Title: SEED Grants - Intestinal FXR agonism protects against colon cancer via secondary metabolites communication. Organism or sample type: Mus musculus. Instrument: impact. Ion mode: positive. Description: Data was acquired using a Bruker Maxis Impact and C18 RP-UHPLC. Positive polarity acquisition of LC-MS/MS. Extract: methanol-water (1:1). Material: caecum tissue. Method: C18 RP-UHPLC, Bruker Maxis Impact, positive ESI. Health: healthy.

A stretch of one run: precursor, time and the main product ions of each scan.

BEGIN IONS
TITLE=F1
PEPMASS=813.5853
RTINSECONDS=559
99.078 19
115.074 36
117.090 100
157.122 40
175.133 98
233.173 87
234.177 20
291.214 29
313.199 32
371.240 25
380.251 22
389.251 57
409.773 19
438.288 21
447.294 88
448.294 26
487.320 20
496.334 26
505.334 93
506.337 19
525.357 19
563.376 59
564.383 24
621.424 50
679.462 60
737.499 50
738.507 19
795.546 50
END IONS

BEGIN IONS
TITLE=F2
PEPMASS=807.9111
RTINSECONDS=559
87.042 20
108.082 21
115.076 27
117.091 68
157.121 22
166.130 13
175.134 100
215.161 19
233.175 83
255.161 20
291.218 20
389.249 34
429.291 14
445.278 12
447.291 23
448.300 13
487.324 13
505.333 35
561.361 17
563.369 26
621.423 17
664.948 13
665.446 16
679.457 17
737.501 21
738.512 21
767.513 21
795.553 25
END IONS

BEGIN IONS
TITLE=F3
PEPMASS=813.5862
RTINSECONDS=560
108.084 23
115.076 47
117.090 77
157.122 27
175.134 94
176.138 16
186.124 16
215.147 16
233.174 82
291.218 25
313.197 21
331.203 23
380.244 18
389.251 68
409.268 29
438.291 23
447.293 88
448.298 19
467.307 21
505.335 100
554.373 24
563.374 48
621.422 65
622.420 17
679.463 49
737.498 57
738.503 21
795.543 57
END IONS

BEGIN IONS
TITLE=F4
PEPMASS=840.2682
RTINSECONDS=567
115.075 42
117.090 100
157.121 30
173.114 36
175.135 94
186.124 31
215.140 39
233.174 82
291.215 50
313.197 27
380.248 23
389.252 43
409.264 30
438.286 32
445.277 24
447.293 67
503.313 25
504.322 24
505.331 75
506.351 27
554.880 32
563.375 69
583.392 37
621.417 51
622.428 39
679.463 65
737.498 64
795.551 49
END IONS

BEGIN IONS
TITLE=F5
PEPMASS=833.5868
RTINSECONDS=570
115.074 45
117.090 65
157.123 43
173.117 25
175.133 100
233.175 66
291.218 23
331.210 24
371.246 20
389.254 54
445.281 20
447.292 71
448.294 22
496.828 28
505.339 63
525.357 23
554.380 22
563.372 45
607.403 20
622.428 20
665.444 20
679.456 42
680.455 20
737.503 40
738.505 22
767.501 33
795.544 33
825.561 22
END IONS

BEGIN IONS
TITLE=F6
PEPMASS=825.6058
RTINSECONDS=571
115.074 5
117.091 19
157.121 17
161.118 5
173.118 9
175.133 21
203.093 6
215.169 6
233.176 26
291.215 9
375.230 5
389.255 10
447.291 4
468.818 5
505.334 7
562.375 5
563.376 5
621.421 8
651.438 6
661.447 4
665.449 7
737.503 5
822.235 46
822.566 100
822.899 61
823.233 47
823.577 24
823.913 8
END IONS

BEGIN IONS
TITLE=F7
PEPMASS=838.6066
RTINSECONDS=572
115.075 40
117.091 100
157.120 29
175.133 92
186.124 28
233.175 72
291.217 32
313.198 32
331.210 36
389.253 84
409.271 25
429.288 30
438.292 30
447.296 54
448.296 29
467.811 29
496.328 32
496.831 32
505.339 58
563.379 43
583.397 30
583.892 29
612.915 27
621.420 59
679.463 59
737.499 52
795.547 46
796.555 40
END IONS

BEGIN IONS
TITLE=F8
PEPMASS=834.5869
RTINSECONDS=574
99.082 33
115.077 41
117.092 77
157.121 26
173.117 35
175.133 100
233.177 78
291.218 38
389.250 63
409.261 24
438.790 21
447.294 65
467.311 23
487.326 21
505.338 61
525.352 32
549.361 33
554.372 23
563.375 57
621.415 65
622.418 33
665.442 23
679.459 57
737.502 45
767.506 23
795.547 28
796.534 21
825.553 20
END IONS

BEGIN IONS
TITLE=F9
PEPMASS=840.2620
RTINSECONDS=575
115.074 42
117.091 100
157.121 33
175.133 99
186.122 43
233.178 83
291.218 28
389.252 76
409.269 46
438.288 37
438.786 26
447.290 79
467.312 40
496.330 59
496.827 32
505.338 88
525.354 48
554.371 45
563.376 51
583.388 36
621.420 68
622.416 27
641.435 26
679.454 60
737.499 48
738.506 42
795.541 83
796.551 33
END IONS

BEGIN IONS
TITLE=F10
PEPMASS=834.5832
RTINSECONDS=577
115.075 37
117.090 80
175.133 100
186.125 21
233.176 84
291.215 22
313.197 25
351.223 18
371.240 18
389.252 37
447.296 77
467.306 22
487.322 20
496.329 18
505.337 52
506.340 19
563.381 60
612.412 25
621.417 76
622.423 18
651.425 20
665.446 17
679.460 42
680.466 26
737.507 42
738.503 26
795.540 39
796.550 18
END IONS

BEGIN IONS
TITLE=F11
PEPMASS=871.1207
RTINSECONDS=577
117.090 94
157.121 42
175.133 62
233.172 56
291.213 31
313.201 34
331.205 41
389.252 70
390.252 29
445.272 22
447.302 53
482.316 28
503.322 34
505.334 93
563.386 45
593.389 30
598.409 24
603.417 26
621.419 41
677.435 29
679.458 100
709.457 26
737.500 82
738.506 27
768.520 22
795.540 36
834.558 31
854.587 29
END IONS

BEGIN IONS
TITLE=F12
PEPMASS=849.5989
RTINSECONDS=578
115.075 100
117.090 68
157.122 39
173.116 25
175.134 77
200.121 18
215.149 18
233.174 82
313.195 20
359.203 23
375.236 23
387.238 25
389.251 26
417.252 21
445.282 24
447.300 28
467.813 18
503.323 29
505.336 25
533.325 17
561.358 28
563.380 30
621.422 26
622.424 20
679.470 39
781.539 21
795.537 47
845.807 18
END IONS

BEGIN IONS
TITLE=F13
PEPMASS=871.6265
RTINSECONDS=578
103.076 27
117.091 69
157.120 21
175.133 58
176.134 32
215.148 21
233.173 58
313.195 27
371.233 22
389.255 48
447.295 53
487.335 24
503.319 40
504.321 28
505.333 71
563.373 55
607.416 24
621.420 100
679.462 46
709.461 35
723.491 22
737.500 59
738.506 24
795.548 61
796.539 35
834.330 27
853.594 47
869.590 25
END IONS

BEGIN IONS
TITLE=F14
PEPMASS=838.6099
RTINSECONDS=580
115.074 45
117.090 80
157.122 39
175.133 100
186.123 41
233.175 88
291.216 43
313.201 27
331.214 26
371.240 28
389.250 76
409.264 49
438.289 46
447.293 87
467.308 38
496.332 47
496.830 29
505.337 82
525.353 46
554.369 32
563.376 66
583.390 27
621.419 67
679.462 62
680.461 33
737.502 62
795.542 65
796.545 27
END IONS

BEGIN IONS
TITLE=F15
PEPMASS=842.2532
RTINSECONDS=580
115.075 11
117.091 18
157.123 12
175.134 14
233.174 13
313.201 12
351.223 10
389.250 16
409.265 14
438.291 19
447.292 24
467.310 17
467.809 10
496.330 19
505.337 24
525.349 21
554.369 14
554.874 9
563.374 18
583.394 11
583.895 10
612.414 11
621.415 11
641.435 14
679.457 19
737.508 19
795.542 22
842.249 100
END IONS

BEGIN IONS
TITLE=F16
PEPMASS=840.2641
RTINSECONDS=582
115.074 33
117.092 75
175.133 83
186.125 54
215.145 31
233.175 57
291.219 31
371.245 30
380.249 36
389.250 67
409.267 47
438.288 49
438.790 29
447.294 100
467.309 52
467.813 34
496.329 50
505.337 59
525.353 57
525.857 36
554.371 32
563.378 54
583.392 30
621.418 49
679.460 56
737.502 65
795.546 50
796.544 37
END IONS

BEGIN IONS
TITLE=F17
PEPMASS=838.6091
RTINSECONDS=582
117.091 100
157.123 29
175.132 72
186.124 40
233.173 57
371.241 29
380.246 38
389.252 61
409.266 42
438.289 33
438.788 28
447.293 76
467.309 57
496.331 41
496.831 32
505.336 69
525.351 34
554.373 31
563.376 51
583.388 29
583.895 25
612.411 25
621.417 57
679.461 57
680.466 26
737.505 58
738.505 23
795.546 52
END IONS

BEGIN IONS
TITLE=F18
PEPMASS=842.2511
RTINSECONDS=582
117.092 16
175.132 25
186.125 22
233.175 19
313.199 13
389.253 21
409.267 18
429.283 10
438.288 24
447.293 18
467.309 24
467.812 12
496.332 21
496.833 12
505.333 15
525.350 21
554.371 20
554.871 11
563.379 13
583.396 16
583.897 12
612.412 12
621.421 17
679.462 18
737.501 14
795.550 15
796.548 11
842.250 100
END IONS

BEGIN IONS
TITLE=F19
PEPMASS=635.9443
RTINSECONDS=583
117.090 58
157.128 37
255.156 38
313.199 44
371.241 83
380.245 38
389.250 82
390.256 43
409.268 95
409.773 70
438.297 39
438.786 51
447.293 100
467.309 57
496.329 84
496.831 62
505.331 80
525.348 84
525.856 66
554.380 85
554.884 49
564.386 42
583.391 71
583.887 41
584.390 43
612.419 45
612.919 46
621.413 99
END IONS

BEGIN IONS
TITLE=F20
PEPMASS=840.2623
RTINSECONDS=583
117.091 50
157.123 32
175.133 47
186.124 51
233.176 68
380.245 31
389.251 54
409.266 55
438.286 64
438.791 27
447.294 100
448.296 26
467.308 62
467.811 30
496.329 67
496.830 31
505.334 56
525.348 52
525.859 31
554.374 51
554.875 29
563.378 56
583.393 42
612.413 29
621.419 57
679.460 59
737.501 53
795.546 64
END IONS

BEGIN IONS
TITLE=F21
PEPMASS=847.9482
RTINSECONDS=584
99.080 22
115.080 23
117.090 76
157.123 49
175.133 100
197.112 26
215.165 24
233.175 88
261.168 21
291.215 32
331.211 26
417.240 28
438.284 20
445.275 24
447.294 41
475.293 43
505.337 30
533.332 38
563.374 37
591.372 20
621.424 45
649.410 24
679.456 24
737.505 41
795.544 23
839.582 20
845.311 21
845.565 35
END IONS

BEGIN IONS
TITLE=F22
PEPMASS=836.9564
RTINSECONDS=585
117.092 62
157.122 29
175.133 79
186.123 40
233.176 88
331.211 26
380.246 31
389.252 61
409.265 39
438.288 33
438.790 27
447.293 100
467.310 44
496.331 58
496.830 27
505.336 79
525.350 45
525.853 27
554.371 46
563.377 67
583.395 27
621.421 59
679.462 62
680.469 24
737.504 57
738.508 24
795.550 63
796.548 28
END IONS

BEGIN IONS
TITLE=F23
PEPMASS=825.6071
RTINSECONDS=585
108.084 17
115.077 59
117.092 100
157.123 47
175.133 85
233.175 56
251.184 18
291.219 36
331.209 23
367.270 17
389.254 18
425.307 17
447.294 35
448.295 22
505.336 44
563.379 25
621.421 29
622.418 17
679.460 37
737.505 37
795.545 20
822.229 49
822.572 54
822.901 48
823.238 37
823.313 41
823.559 44
823.807 44
END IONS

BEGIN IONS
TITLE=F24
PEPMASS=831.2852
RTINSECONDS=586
99.080 29
115.073 19
117.090 90
157.123 46
175.133 100
186.124 19
233.176 100
291.214 26
331.210 27
389.251 61
409.266 29
447.293 99
467.314 32
505.333 81
506.346 28
563.379 79
564.380 22
621.421 59
622.423 22
641.439 20
665.450 20
679.463 54
680.465 24
699.471 19
737.497 49
738.507 20
795.544 59
796.542 21
END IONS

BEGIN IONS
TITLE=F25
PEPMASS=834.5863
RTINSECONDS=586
87.045 18
99.080 23
115.075 19
117.090 88
157.123 47
175.133 94
186.124 43
233.176 100
291.218 39
313.200 20
389.252 52
438.287 25
447.294 78
448.298 17
467.311 25
496.332 20
496.833 18
505.336 50
525.353 25
554.373 22
554.870 24
563.380 72
621.423 70
622.428 19
679.463 66
737.502 61
738.505 24
795.547 43
END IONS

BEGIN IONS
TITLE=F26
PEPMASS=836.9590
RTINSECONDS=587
115.076 31
117.092 85
157.122 38
175.132 85
186.124 35
233.175 85
291.218 48
313.199 34
380.248 39
389.251 93
409.270 47
438.289 53
447.294 100
467.309 62
496.329 56
505.338 83
525.354 58
525.855 37
554.371 42
554.875 36
563.378 81
621.422 76
670.455 31
679.463 69
737.499 56
738.508 32
795.545 72
796.554 39
END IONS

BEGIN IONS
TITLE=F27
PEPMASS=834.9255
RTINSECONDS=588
115.076 41
117.092 65
157.121 44
175.133 100
186.123 21
233.175 81
291.217 38
313.197 19
371.243 19
389.253 73
409.267 26
447.294 81
467.309 26
496.326 18
496.832 18
505.336 64
525.354 16
554.371 16
563.380 59
564.386 18
621.419 47
622.425 17
679.462 51
680.465 20
737.504 59
738.505 20
795.549 42
796.551 19
END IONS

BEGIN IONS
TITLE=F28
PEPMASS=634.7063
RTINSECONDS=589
115.074 21
175.132 22
233.172 20
313.200 27
322.201 19
331.212 21
371.241 37
380.751 22
389.253 63
390.251 25
409.268 30
438.284 52
447.295 100
448.299 23
467.307 55
487.321 19
496.333 53
505.337 58
525.347 43
525.855 32
545.369 30
554.875 37
563.387 45
583.394 24
583.902 20
612.909 25
613.419 23
621.421 54
END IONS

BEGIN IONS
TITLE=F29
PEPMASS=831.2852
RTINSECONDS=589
99.079 14
115.076 26
117.091 65
157.123 32
175.133 100
233.174 66
331.213 25
371.241 14
389.254 36
390.259 14
407.297 16
438.291 17
447.295 45
467.305 19
496.331 31
505.337 56
506.346 17
525.353 14
554.369 21
563.379 56
564.379 14
621.419 45
622.428 22
679.468 40
680.465 16
737.499 42
795.546 48
796.544 20
END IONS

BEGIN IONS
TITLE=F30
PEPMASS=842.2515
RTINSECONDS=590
175.133 18
186.124 16
233.174 17
380.246 19
389.251 20
409.267 20
438.290 26
438.789 11
447.294 24
467.311 31
467.812 15
496.331 28
496.835 12
505.334 18
525.352 23
525.854 15
554.375 23
554.873 13
563.379 16
583.393 15
583.895 12
612.419 16
621.421 17
641.436 17
679.461 18
737.502 24
795.547 18
842.249 100
END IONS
